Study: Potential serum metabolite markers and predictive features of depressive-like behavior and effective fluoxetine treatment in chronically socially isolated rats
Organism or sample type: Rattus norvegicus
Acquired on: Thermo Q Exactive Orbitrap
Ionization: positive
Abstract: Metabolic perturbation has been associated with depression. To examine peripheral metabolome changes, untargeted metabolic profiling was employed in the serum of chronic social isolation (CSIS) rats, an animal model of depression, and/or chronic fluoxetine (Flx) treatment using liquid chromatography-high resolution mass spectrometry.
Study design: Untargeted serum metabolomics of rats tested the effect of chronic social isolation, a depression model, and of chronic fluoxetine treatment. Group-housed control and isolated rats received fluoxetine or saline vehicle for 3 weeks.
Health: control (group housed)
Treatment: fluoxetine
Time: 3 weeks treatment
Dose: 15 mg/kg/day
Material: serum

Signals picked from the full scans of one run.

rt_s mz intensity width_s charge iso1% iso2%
1253 90.055 6.6e5 30 - - -
1253 114.066 4.0e5 20 - - -
1253 102.055 2.3e5 20 - - -
1253 332.947 2.7e4 53 - - -
1256 100.072 3.3e4 139 - - -
1256 130.123 1.9e4 506 - - -
1260 218.161 3.9e4 17 - - -
1270 182.009 2.7e4 43 - - -
1273 88.076 1.2e6 56 - - -
1273 144.982 8.7e5 33 - - -
1273 123.055 7.0e5 525 - - -
1273 130.159 7.0e5 66 - - -
1273 132.102 6.7e5 36 - - -
1273 90.055 6.0e5 40 - - -
1273 74.060 4.7e5 86 - - -
1273 114.091 3.0e5 89 - - -
1273 80.948 7.1e4 136 - - -
1273 232.112 5.6e4 426 - - -
1273 251.185 4.8e4 384 - - -
1273 172.133 2.1e4 301 - - -
1276 84.081 9.7e5 56 - - -
1276 84.057 4.2e5 40 - - -
1276 141.113 2.8e5 70 - - -
1276 60.045 2.5e5 60 - - -
1276 102.055 2.5e5 33 - - -
1276 152.070 6.2e4 549 - - -
1276 228.007 2.3e4 36 - - -
1276 153.993 2.3e4 46 - - -
1286 227.084 4.4e4 542 - - -
1286 123.091 2.3e4 37 - - -
1290 104.107 1.4e6 60 - - -
1290 144.982 6.8e5 20 - - -
1290 132.102 6.2e5 33 - - -
1290 355.154 1.1e5 23 1 20 -
1290 89.059 2.2e4 459 - - -
1290 270.977 2.1e4 123 - - -
1293 135.003 1.0e5 139 - - -
1293 208.133 1.8e4 106 - - -
1303 90.055 4.7e5 10 - - -
1303 83.058 2.7e5 17 - - -
1306 104.107 1.4e6 46 - - -
1310 144.982 6.6e5 17 - - -
1310 83.058 3.0e5 23 - - -
1310 239.097 3.2e4 17 - - -
1310 238.082 2.4e4 80 - - -
1313 84.057 3.4e5 37 - - -
1313 60.045 2.4e5 27 - - -
1316 61.029 1.9e5 70 - - -
1316 82.945 2.1e4 139 - - -
1316 121.974 1.9e4 83 - - -
1320 90.055 5.6e5 96 - - -
1320 107.967 4.4e4 90 - - -
1320 106.086 2.4e4 396 - - -
1320 257.303 2.2e4 321 - - -
1320 123.091 2.0e4 40 - - -
1320 182.138 2.0e4 89 - - -
1323 84.081 8.7e5 23 - - -
1323 144.982 7.4e5 13 - - -
1323 189.171 3.8e4 16 - - -
1323 83.040 3.4e4 96 - - -
1326 174.135 3.1e5 17 - - -
1326 102.055 2.7e5 288 - - -
1326 60.045 2.5e5 17 - - -
1326 83.081 3.6e4 89 - - -
1326 125.042 2.3e4 73 - - -
1330 74.060 4.4e5 17 - - -
1330 141.113 2.7e5 33 - - -
1333 132.102 6.8e5 30 - - -
1333 108.057 1.9e4 132 - - -
1336 139.988 1.3e6 20 1 4 37
1336 184.985 8.6e5 23 1 5 41
1336 199.001 7.5e5 23 1 6 42
1336 226.012 3.8e5 26 1 9 38
1336 70.065 1.3e5 301 - - -
1336 128.107 1.1e5 400 - - -
1336 182.022 7.7e4 23 - - -
1336 131.533 7.3e4 20 - - -
1336 143.981 5.3e4 26 - - -
1336 209.138 4.5e4 664 - - -
1336 111.092 4.3e4 208 - - -
1336 202.994 4.1e4 23 - - -
1336 156.990 4.0e4 20 - - -
1336 132.531 3.0e4 23 - - -
1336 142.991 2.6e4 16 - - -
1336 166.999 2.1e4 16 - - -
1339 181.014 6.7e5 23 1 5 37
1339 111.020 5.8e4 20 - - -
1339 140.995 5.2e4 23 - - -
1339 188.978 4.8e4 23 - - -
1339 98.961 3.4e4 20 - - -
1339 157.974 3.2e4 26 - - -
1339 184.017 3.0e4 26 - - -
1339 143.958 2.9e4 20 - - -
1339 230.005 2.9e4 16 - - -
1339 132.081 2.0e4 344 - - -
1343 320.217 1.6e5 20 1 19 -
1343 215.983 3.8e4 23 - - -
1343 255.972 2.1e4 23 - - -
1343 236.928 1.9e4 16 - - -
1346 158.096 9.2e4 811 - - -
1346 131.162 8.4e4 542 - - -
1346 100.079 4.8e4 60 - - -
1346 202.122 3.4e4 218 - - -
1346 165.112 2.0e4 284 - - -
1346 100.080 2.0e4 16 - - -
1346 84.061 2.0e4 59 - - -
1349 88.076 1.4e6 70 - - -
1349 84.081 8.9e5 23 - - -
1349 144.982 7.6e5 26 - - -
1349 112.018 1.9e4 20 - - -
1353 74.060 4.7e5 26 - - -
1353 114.091 3.2e5 89 - - -
1353 132.003 4.0e4 53 - - -
1353 156.042 3.2e4 136 - - -
1356 83.068 6.7e4 56 - - -
1359 88.112 1.9e5 556 1 7 -
1359 251.159 6.7e4 30 - - -
1359 195.087 2.6e4 400 - - -
1359 180.102 2.3e4 89 - - -
1359 83.047 2.2e4 26 - - -
1362 224.083 1.0e6 837 - - -
1362 130.159 7.8e5 79 - - -
1362 123.055 7.4e5 238 - - -
1362 125.015 4.1e5 43 - - -
1362 114.066 3.7e5 135 - - -
1362 173.078 3.1e5 522 1 8 -
1362 141.113 2.7e5 49 - - -
1362 151.096 2.5e5 549 - - -
1362 96.044 2.3e5 545 - - -
1362 194.117 2.3e5 654 - - -
1362 168.123 1.7e5 549 1 8 -
1362 75.100 1.5e5 585 - - -
1362 69.045 1.3e5 787 - - -
1362 212.149 9.4e4 565 - - -
1362 189.073 6.9e4 142 - - -
1362 185.983 6.2e4 20 - - -
1362 391.283 5.7e4 496 - - -
1362 77.070 4.2e4 529 - - -
1362 239.097 4.1e4 212 - - -
1362 199.999 3.9e4 20 - - -
1362 134.071 2.7e4 350 - - -
1362 238.082 2.7e4 46 - - -
1362 234.927 2.6e4 86 - - -
1362 276.195 2.0e4 145 - - -
1362 153.102 1.9e4 20 - - -
1366 100.112 1.0e5 605 - - -
1366 213.159 3.3e4 268 - - -
1366 140.010 2.1e4 33 - - -
1366 201.073 1.9e4 215 - - -
1369 105.042 6.7e5 17 - - -
1369 132.102 6.4e5 69 - - -
1369 101.079 2.4e5 46 1 8 -
1369 61.029 2.0e5 73 - - -
1369 130.533 3.8e4 30 - - -
1369 89.506 2.6e4 30 - - -
1369 236.906 2.0e4 46 - - -
1372 83.052 6.1e4 69 - - -
1372 223.961 3.4e4 33 - - -
1372 196.991 3.0e4 23 - - -
1372 139.996 2.4e4 23 - - -
1372 101.061 2.3e4 116 - - -
1372 216.123 1.9e4 122 - - -
1372 172.096 1.9e4 112 - - -
1372 154.014 1.9e4 17 - - -
1376 141.958 3.4e5 30 - - -
1376 213.982 9.0e4 36 - - -
1376 222.016 7.0e4 30 - - -
1376 331.914 5.4e4 36 - - -
1376 182.976 4.3e4 17 - - -
1376 287.888 4.1e4 26 - - -
1376 402.901 3.6e4 36 - - -
1376 198.032 3.0e4 30 - - -
1376 301.903 3.0e4 20 - - -
1376 183.982 3.0e4 26 - - -
1376 194.037 2.9e4 30 - - -
1376 355.875 2.6e4 20 - - -
1376 122.060 2.5e4 472 - - -
1376 197.009 2.5e4 26 - - -
1376 326.919 2.5e4 26 - - -
1376 123.091 2.2e4 56 - - -
1379 144.982 1.3e6 56 - - -
1379 224.011 1.2e6 30 1 6 -
1379 196.016 7.1e5 30 1 5 -
1379 180.022 4.8e5 30 - - -
1379 180.989 4.4e5 30 1 6 12
1379 110.020 4.1e5 30 - - -
1379 169.977 3.0e5 30 - - -
1379 155.974 2.6e5 30 - - -
1379 195.005 2.6e5 26 - - -
1379 60.045 2.5e5 23 - - -
1379 157.006 2.2e5 30 - - -
1379 328.915 1.9e5 23 1 12 -
1379 238.027 1.4e5 30 - - -
1379 209.946 1.3e5 43 - - -
1379 183.985 9.8e4 30 - - -
1379 342.930 8.5e4 20 - - -
1379 97.968 8.2e4 30 - - -
1379 179.014 6.9e4 26 - - -
1379 172.956 6.3e4 43 - - -
1379 129.958 4.2e4 26 - - -
1379 194.021 3.8e4 30 - - -
1379 312.942 3.4e4 49 - - -
1379 372.941 3.3e4 30 - - -
1379 242.102 2.8e4 96 - - -
1379 178.026 2.7e4 23 - - -
1379 141.953 2.7e4 26 - - -
1379 109.022 2.6e4 23 - - -
1379 167.982 2.5e4 26 - - -
1379 139.963 2.2e4 30 - - -
1379 105.953 2.1e4 73 - - -
1379 151.015 1.9e4 20 - - -
1382 104.107 1.4e6 63 - - -
1382 138.995 1.3e6 30 1 1 -
1382 130.159 7.6e5 43 - - -
1382 84.057 4.2e5 99 - - -
1382 195.122 3.3e5 753 - - -
1382 153.011 3.3e5 26 - - -
1382 152.995 1.8e5 26 - - -
1382 137.987 1.8e5 30 - - -
1382 113.963 1.7e5 26 - - -
1382 128.951 1.7e5 26 - - -
1382 201.991 1.4e5 40 - - -
1382 111.984 1.2e5 26 - - -
1382 137.000 7.1e4 33 - - -
1382 122.079 6.9e4 631 - - -
1382 155.990 5.8e4 26 - - -
1382 216.006 5.6e4 40 - - -
1382 139.998 5.3e4 26 - - -
1382 110.522 3.2e4 40 - - -
1382 96.960 3.0e4 26 - - -
1382 215.980 2.9e4 30 - - -
1382 250.972 2.7e4 40 - - -
1382 199.975 2.4e4 33 - - -
1382 318.886 2.4e4 33 - - -
1382 127.966 2.2e4 23 - - -
1382 149.023 1.9e4 314 - - -
1386 371.315 6.4e4 512 - - -
1386 116.080 3.2e4 466 - - -
1386 173.128 2.4e4 215 - - -
1386 243.017 2.4e4 43 - - -
1386 236.164 2.1e4 208 - - -
1386 165.102 1.9e4 66 - - -
1392 75.092 1.4e5 20 - - -
1392 180.044 2.1e4 63 - - -
1395 83.068 6.5e4 16 - - -
1405 83.040 3.7e4 56 - - -
1405 269.210 2.4e4 255 - - -
1405 225.196 2.3e4 340 - - -
1409 84.081 9.5e5 56 - - -
1409 116.070 5.9e5 158 - - -
1409 141.113 2.9e5 43 - - -
1409 72.081 2.1e5 26 - - -
1409 61.029 2.0e5 86 - - -
1409 393.297 8.2e4 208 - - -
1409 230.211 4.0e4 261 - - -
1409 216.922 2.7e4 159 - - -
1409 152.100 2.2e4 416 - - -
1409 128.143 2.0e4 202 - - -
1409 130.050 1.9e4 192 - - -
1412 125.015 3.8e5 79 - - -
1412 89.079 6.5e4 625 - - -
1412 83.068 6.0e4 20 - - -
1412 105.070 2.3e4 463 - - -
1412 202.143 1.9e4 92 - - -
1415 104.107 1.3e6 23 - - -
1415 130.159 7.1e5 149 - - -
1415 124.039 2.1e5 715 1 10 -
1415 124.089 2.0e5 192 - - -
1415 143.118 4.6e4 535 - - -
1415 123.091 2.7e4 50 - - -
1419 135.003 1.1e5 185 - - -
1419 83.052 5.9e4 66 - - -
1419 222.068 3.5e4 268 - - -
1419 270.977 2.2e4 165 - - -
1428 193.973 2.0e4 112 - - -
1435 64.016 8.5e5 271 - - -
1435 105.042 8.3e5 119 - - -
1435 132.102 5.4e5 17 - - -
1435 228.232 5.0e4 469 - - -
1435 388.341 3.9e4 406 - - -
1435 238.080 1.9e4 136 - - -
1438 90.055 4.6e5 63 - - -
1442 104.107 1.3e6 26 - - -
1442 100.079 2.7e4 63 - - -
1445 74.099 2.1e4 56 - - -
1452 88.076 1.2e6 163 - - -
1455 149.952 2.4e4 30 - - -
1458 194.975 1.6e5 30 - - -
1458 204.995 1.2e5 30 - - -
1458 206.992 7.0e4 30 - - -
1458 413.265 4.6e4 215 - - -
1458 208.990 4.5e4 36 - - -
1462 132.102 5.3e5 26 - - -
1462 190.979 4.2e5 30 1 5 60
1462 84.057 3.9e5 23 - - -
1462 141.113 2.3e5 30 - - -
1462 250.177 4.8e4 372 - - -
1462 172.152 4.5e4 638 - - -
1462 123.081 4.5e4 562 - - -
1462 249.105 3.1e4 33 - - -
1462 72.044 2.5e4 479 - - -
1462 394.300 2.5e4 23 - - -
1462 82.053 2.5e4 274 - - -
1462 238.082 2.4e4 129 - - -
1462 222.149 2.3e4 202 - - -
1462 146.989 2.1e4 43 - - -
1465 171.138 6.0e4 672 - - -
1465 83.040 4.2e4 36 - - -
1468 104.107 1.4e6 26 - - -
1471 172.058 2.0e4 401 - - -
1471 160.097 1.9e4 83 - - -
1475 83.068 6.1e4 23 - - -
1475 520.507 2.8e4 149 - - -
1475 167.998 2.3e4 59 - - -
1478 183.989 5.3e4 86 - - -
1488 90.055 3.9e5 109 - - -
1488 125.015 3.3e5 26 - - -
1488 82.048 2.1e5 307 - - -
1488 83.080 4.2e4 23 - - -
1488 148.075 1.9e4 73 - - -
1491 132.102 5.8e5 36 - - -
1491 181.988 2.9e5 50 1 7 -
1491 114.091 2.5e5 26 - - -
1491 61.029 1.5e5 63 - - -
1491 137.998 5.8e4 43 - - -
1491 304.175 1.8e4 341 - - -
1495 196.004 1.0e5 53 - - -
1495 153.993 5.2e4 46 - - -
1495 223.015 3.0e4 36 - - -
1498 179.025 2.1e4 56 - - -
1498 123.091 2.0e4 66 - - -
1508 133.063 2.3e4 89 - - -
1508 96.057 2.0e4 37 - - -
1514 141.113 2.2e5 17 - - -
1518 84.057 4.4e5 30 - - -
1518 116.070 4.1e5 30 - - -
1518 75.055 2.4e4 143 - - -
1521 74.060 3.8e5 70 - - -
1521 125.015 3.0e5 36 - - -
1521 114.066 2.7e5 86 - - -
1521 277.200 2.1e4 539 - - -
1521 132.987 2.0e4 216 - - -
1524 104.107 1.5e6 50 - - -
1524 82.048 2.4e5 20 - - -
1524 257.303 2.7e4 70 - - -
1531 72.081 1.7e5 13 - - -
1534 83.053 7.9e4 27 - - -
1534 83.040 4.4e4 37 - - -
1534 123.091 2.1e4 47 - - -
1538 105.042 8.1e5 17 - - -
1538 84.057 4.9e5 27 - - -
1538 133.063 2.2e4 27 - - -
1538 96.057 2.0e4 20 - - -
1544 88.039 3.6e5 43 - - -
1544 125.015 3.1e5 47 - - -
1544 67.042 1.8e5 30 - - -
1544 69.045 8.8e4 84 - - -
1544 83.080 5.1e4 37 - - -
1554 141.113 2.0e5 23 - - -
1554 61.029 1.2e5 40 - - -
1558 64.016 6.6e5 20 - - -
1558 84.057 5.0e5 27 - - -
1561 60.056 2.4e5 23 - - -
1561 83.040 4.0e4 57 - - -
1567 133.063 2.3e4 17 - - -
1571 83.054 5.9e4 20 - - -
1574 104.107 1.6e6 53 - - -
1574 118.086 1.0e6 97 - - -
1574 132.102 5.9e5 83 - - -
1574 88.039 3.6e5 30 - - -
1578 66.034 1.1e5 37 - - -
1578 96.057 2.1e4 43 - - -
1581 83.081 5.3e4 30 - - -
1584 79.990 3.3e4 84 - - -
1587 60.056 2.3e5 44 - - -
1591 88.039 3.1e5 20 - - -
1591 81.048 2.3e4 17 - - -
1591 68.050 2.3e4 97 - - -
1594 133.063 3.2e4 51 - - -
1598 74.096 1.6e6 27 - - -
1598 83.052 8.1e4 71 - - -
1601 107.967 1.0e5 100 - - -
1604 130.159 4.1e5 101 - - -
1604 90.055 3.9e5 34 - - -
1604 240.106 4.3e4 44 - - -
1604 93.045 3.6e4 283 - - -
1604 100.079 2.6e4 94 - - -
1608 67.042 1.9e5 24 - - -
1608 83.040 5.6e4 37 - - -
1608 83.049 4.3e4 20 - - -
1608 96.057 2.9e4 17 - - -
1615 104.107 1.3e6 24 - - -
1615 60.045 3.2e5 30 - - -
1618 192.944 2.6e4 94 - - -
1621 132.102 6.4e5 34 - - -
1621 88.039 3.9e5 34 - - -
1621 108.068 3.3e5 144 - - -
1621 60.056 1.8e5 84 - - -
1621 72.081 1.6e5 84 - - -
1621 165.925 2.6e4 138 - - -
